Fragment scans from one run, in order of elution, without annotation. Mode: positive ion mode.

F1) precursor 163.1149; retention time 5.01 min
m/z (Th)|Int.
79.0225|36
95.0261|25
102.0127|18
125.9854|14
137.0578|27
138.9850|22
140.0624|23
143.9955|39
145.0810|14
163.1135|100

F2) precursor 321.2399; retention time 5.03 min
m/z (Th)|Int.
159.1050|5
238.9878|7
246.8779|6
270.9309|7
277.0983|6
299.9533|6
303.0663|9
319.1914|6
319.2238|39
321.2411|100

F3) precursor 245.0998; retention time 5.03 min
m/z (Th)|Int.
124.0874|7
180.1223|7
211.0129|7
211.1114|6
212.2073|7
215.0983|6
221.1522|14
239.9351|7
243.1188|6
245.0976|100

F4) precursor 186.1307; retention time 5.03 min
m/z (Th)|Int.
85.0666|20
95.0161|17
126.0153|21
137.0628|25
140.9927|25
163.1167|100
164.0704|21
174.1310|21
175.0817|20
181.1237|35

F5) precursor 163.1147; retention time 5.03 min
m/z (Th)|Int.
101.0344|19
120.0481|13
120.9891|24
121.0728|18
125.9888|18
141.0305|21
143.9919|24
145.0955|17
150.0685|22
163.1161|100

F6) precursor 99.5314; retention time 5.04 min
m/z (Th)|Int.
79.0178|100
88.0220|85
90.0187|18
96.0112|18
96.9937|14
97.0108|16
97.0300|84

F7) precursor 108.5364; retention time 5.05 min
m/z (Th)|Int.
107.9664|66
108.0092|24
108.0464|56
108.0855|100
108.9565|24

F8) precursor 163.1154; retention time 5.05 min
m/z (Th)|Int.
84.9614|48
95.0837|31
127.0943|44
132.9403|38
141.0517|37
143.9953|55
145.1079|46
149.0479|38
153.1039|26
163.1174|100

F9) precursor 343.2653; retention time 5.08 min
m/z (Th)|Int.
95.0171|11
130.0537|13
159.0836|12
248.2510|15
325.2581|100
326.2625|36
327.1386|13
327.2687|31
341.2511|34
343.2665|100

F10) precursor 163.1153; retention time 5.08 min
m/z (Th)|Int.
113.9605|15
125.9879|24
134.9773|17
143.9953|19
144.9961|27
145.0170|17
145.1131|19
149.0654|20
153.0899|17
163.1128|100

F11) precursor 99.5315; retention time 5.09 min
m/z (Th)|Int.
77.9969|3
80.9839|18
88.0223|100
89.0252|21
89.9525|6
97.0294|74

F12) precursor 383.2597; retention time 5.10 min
m/z (Th)|Int.
258.8983|2
296.9793|3
316.3525|2
325.2534|2
337.1341|2
374.6891|3
381.1528|2
381.2447|45
381.3708|2
383.2580|100

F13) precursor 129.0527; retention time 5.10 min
m/z (Th)|Int.
104.9686|8
129.0527|100

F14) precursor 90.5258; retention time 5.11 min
m/z (Th)|Int.
79.0179|46
82.5361|36
88.0247|100
88.5280|55
90.5287|32

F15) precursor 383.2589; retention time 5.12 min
m/z (Th)|Int.
129.0549|4
166.0890|3
174.0872|3
233.9264|4
248.0851|3
321.2639|3
329.0559|3
367.1853|3
381.2444|55
383.2571|100

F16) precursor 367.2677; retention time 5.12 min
m/z (Th)|Int.
79.0070|18
123.0465|16
149.0967|15
202.9513|22
211.9553|25
251.1917|18
270.9626|20
275.3353|20
315.0441|16
367.2625|100

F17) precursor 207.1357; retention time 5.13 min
m/z (Th)|Int.
86.0601|24
126.0620|21
143.9997|66
162.0186|32
163.0509|30
164.0688|25
165.1062|22
185.0192|19
191.1105|16
207.1328|100

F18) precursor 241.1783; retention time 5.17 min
m/z (Th)|Int.
163.0785|16
199.0509|16
199.9987|23
200.0584|23
208.1154|21
209.1165|33
217.0796|17
218.1399|17
235.0775|16
241.1796|100

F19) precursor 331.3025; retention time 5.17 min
m/z (Th)|Int.
76.0277|18
85.0930|13
100.0523|15
117.0714|13
177.0784|17
215.8931|13
241.9467|16
294.9236|17
314.8847|13
331.3003|100

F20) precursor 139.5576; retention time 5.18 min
m/z (Th)|Int.
84.9596|32
95.0628|7
98.0738|2
102.9708|100
103.9738|6
117.0373|10
120.0684|9
120.8458|5
120.9800|40
121.0480|4

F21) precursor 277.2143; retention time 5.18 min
m/z (Th)|Int.
197.0139|15
204.8900|20
230.9296|33
233.0744|34
233.8940|18
251.1221|15
254.0696|14
255.9993|14
266.9547|16
277.2140|100

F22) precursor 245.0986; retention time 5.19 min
m/z (Th)|Int.
102.0139|13
142.0301|11
152.0770|11
194.1426|16
212.1406|14
219.0480|12
221.1495|31
227.2030|21
233.1152|15
245.0998|100

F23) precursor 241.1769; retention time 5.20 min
m/z (Th)|Int.
135.1206|47
160.0968|26
182.1104|29
183.1758|27
185.9028|30
209.1208|45
212.9066|28
217.1228|68
218.1262|75
241.1772|100

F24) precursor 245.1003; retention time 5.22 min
m/z (Th)|Int.
109.1017|8
124.0905|7
203.0281|8
203.2551|10
212.1425|9
221.1439|19
222.0103|7
224.1582|6
232.1570|6
245.1001|100

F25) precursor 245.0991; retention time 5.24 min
m/z (Th)|Int.
124.0854|6
168.0364|7
175.1064|9
191.1772|6
209.9504|6
211.1353|10
212.1493|11
213.1148|6
221.1487|21
245.1003|100

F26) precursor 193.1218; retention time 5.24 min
m/z (Th)|Int.
95.0493|17
137.0586|9
140.9562|10
158.9756|10
159.0386|10
167.0710|32
174.9819|7
176.9803|24
191.0824|15
193.1219|100

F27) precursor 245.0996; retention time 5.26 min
m/z (Th)|Int.
150.1798|9
189.2170|8
194.1035|10
202.1198|9
203.1399|8
207.0242|9
221.1460|11
223.9830|9
243.1321|8
245.0979|100

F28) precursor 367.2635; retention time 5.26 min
m/z (Th)|Int.
139.0640|11
214.9837|12
219.1316|11
243.0011|9
271.9285|10
305.2385|9
351.8683|9
360.0208|9
365.2527|16
367.2647|100

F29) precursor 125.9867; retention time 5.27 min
m/z (Th)|Int.
80.9935|63
84.9606|60
89.9623|47
89.9705|60
106.9607|52
107.9495|31
109.0383|32
116.0024|100

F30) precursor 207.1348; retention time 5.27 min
m/z (Th)|Int.
87.0363|21
165.1175|18
170.9638|100
171.9725|24
186.1198|34
190.9675|25
192.0136|24
200.9973|30
205.0013|18
207.1341|47

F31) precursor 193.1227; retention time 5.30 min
m/z (Th)|Int.
110.0632|11
133.0189|7
133.0842|9
138.0512|11
167.1064|10
174.9703|28
176.9331|14
176.9765|9
179.1022|13
193.1205|100

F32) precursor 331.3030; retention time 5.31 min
m/z (Th)|Int.
95.0151|19
111.1236|15
117.0665|17
147.0854|17
149.0593|19
258.8966|24
285.2172|14
306.9111|15
329.1958|18
331.3031|100

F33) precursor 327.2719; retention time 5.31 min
m/z (Th)|Int.
95.0186|47
129.0502|24
157.0889|17
159.9939|19
180.0076|19
230.1597|18
245.1117|18
301.8728|15
325.2627|29
327.2681|100

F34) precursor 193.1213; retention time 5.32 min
m/z (Th)|Int.
114.0236|18
140.9591|19
167.0713|16
170.9718|20
174.1222|17
174.9537|17
174.9778|28
176.9801|83
177.0764|17
193.1214|100

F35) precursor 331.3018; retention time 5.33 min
m/z (Th)|Int.
95.0184|25
117.0620|15
157.0836|14
176.0267|13
201.1184|16
237.0454|13
280.9802|12
294.9153|16
313.2926|26
331.3053|100

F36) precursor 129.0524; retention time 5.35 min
m/z (Th)|Int.
83.0481|11
97.9922|9
114.0401|8
119.0126|11
127.0113|13
129.0525|100

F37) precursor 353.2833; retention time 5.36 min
m/z (Th)|Int.
171.0476|34
210.1277|28
223.0939|43
309.0938|25
312.8975|32
313.6892|28
330.9087|32
331.3065|100
337.2135|29
353.2787|60

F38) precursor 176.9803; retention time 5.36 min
m/z (Th)|Int.
97.9736|43
140.9579|10
149.0228|22
153.9567|26
157.9600|16
158.0377|25
158.9736|63
176.9831|100

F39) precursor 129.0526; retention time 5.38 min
m/z (Th)|Int.
82.0623|6
113.0747|14
129.0519|100

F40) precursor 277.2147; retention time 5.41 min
m/z (Th)|Int.
179.1121|48
194.1440|65
194.9044|57
206.1267|78
220.1013|71
237.0716|86
248.9415|100
258.9329|50
259.1707|53
266.9511|92

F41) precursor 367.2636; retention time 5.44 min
m/z (Th)|Int.
157.0879|16
179.1225|12
230.2927|12
248.9935|22
287.1889|18
321.1273|12
325.0914|13
336.2270|12
365.2616|14
367.2629|100

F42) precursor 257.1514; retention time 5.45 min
m/z (Th)|Int.
113.0350|77
164.1505|89
173.0012|84
185.1252|80
213.9389|79
221.1509|63
234.1236|87
239.1464|100
240.1606|66
255.1047|85

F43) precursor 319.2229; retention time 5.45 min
m/z (Th)|Int.
166.0564|6
216.9772|9
232.9354|10
245.8787|5
269.9236|7
284.1390|6
290.8925|6
300.8998|5
317.2025|8
319.2249|100

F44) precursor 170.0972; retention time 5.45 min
m/z (Th)|Int.
92.0300|4
109.1030|4
137.0536|5
146.0656|3
153.1444|3
154.0609|2
159.0171|4
170.0957|100

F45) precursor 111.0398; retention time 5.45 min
m/z (Th)|Int.
79.0094|43
88.0274|49
91.0257|33
96.0091|45
97.0312|100
100.0305|60

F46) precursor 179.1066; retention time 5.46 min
m/z (Th)|Int.
119.0913|45
123.0784|49
132.9910|48
148.9648|50
161.0978|67
163.0790|43
163.1147|42
176.9327|50
177.1017|51
179.1097|100

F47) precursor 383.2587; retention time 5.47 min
m/z (Th)|Int.
290.9007|1
365.2495|1
381.2423|42
383.2597|100

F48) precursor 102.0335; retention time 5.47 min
m/z (Th)|Int.
79.0178|52
84.9591|87
85.0094|46
88.0227|100
88.9818|8

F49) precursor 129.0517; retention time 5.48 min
m/z (Th)|Int.
85.9421|4
93.0576|17
115.0128|7
129.0506|100

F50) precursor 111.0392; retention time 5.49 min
m/z (Th)|Int.
74.9754|77
77.9980|100
88.0251|91
96.0176|81
98.9936|32

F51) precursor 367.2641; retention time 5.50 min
m/z (Th)|Int.
109.0275|7
179.0889|8
207.0202|8
299.0787|8
309.0660|8
338.8957|8
360.1952|9
365.2455|12
365.2679|13
367.2649|100

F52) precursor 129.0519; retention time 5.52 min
m/z (Th)|Int.
84.0871|4
96.0316|12
118.0067|8
129.0530|100

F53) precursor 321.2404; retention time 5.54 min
m/z (Th)|Int.
123.1177|3
136.0948|3
198.9487|3
274.8931|3
288.1585|3
292.7028|2
300.8991|2
307.9995|3
319.2266|31
321.2398|100

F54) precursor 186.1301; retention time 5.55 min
m/z (Th)|Int.
95.0159|22
123.0423|20
126.0528|20
145.1113|23
146.1088|20
160.9725|20
164.1174|59
173.1175|18
179.0183|28
181.1264|100

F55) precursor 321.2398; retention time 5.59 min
m/z (Th)|Int.
124.0421|4
205.9195|4
209.1129|4
225.1185|4
251.9155|4
269.9185|6
278.0948|6
289.8812|4
319.2240|15
321.2396|100

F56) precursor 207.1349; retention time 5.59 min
m/z (Th)|Int.
164.1188|25
166.1176|24
173.0752|27
174.1253|45
176.0315|22
185.0471|18
186.1096|35
191.1668|31
194.1044|34
207.1385|100

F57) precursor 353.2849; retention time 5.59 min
m/z (Th)|Int.
103.0734|29
111.0812|23
193.9444|23
269.9185|30
313.2878|58
330.9142|33
331.3034|100
332.3051|32
351.2138|59
353.2811|57

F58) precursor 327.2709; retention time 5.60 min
m/z (Th)|Int.
95.0173|16
194.9130|7
242.1340|8
263.2037|8
281.1857|11
284.2059|8
298.9353|8
325.2191|10
325.2640|11
327.2717|100

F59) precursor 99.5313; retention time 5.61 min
m/z (Th)|Int.
79.0182|33
80.9866|15
88.0242|100
91.0258|31
97.0303|64
97.9982|23

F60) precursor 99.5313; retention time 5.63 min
m/z (Th)|Int.
79.0179|54
88.0234|100
96.0103|21
97.0309|70

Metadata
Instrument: maXis
Sample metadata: method: C18 reverse phase, ESI positive, maXis; run type: blank
Title: Shiseido skin samples
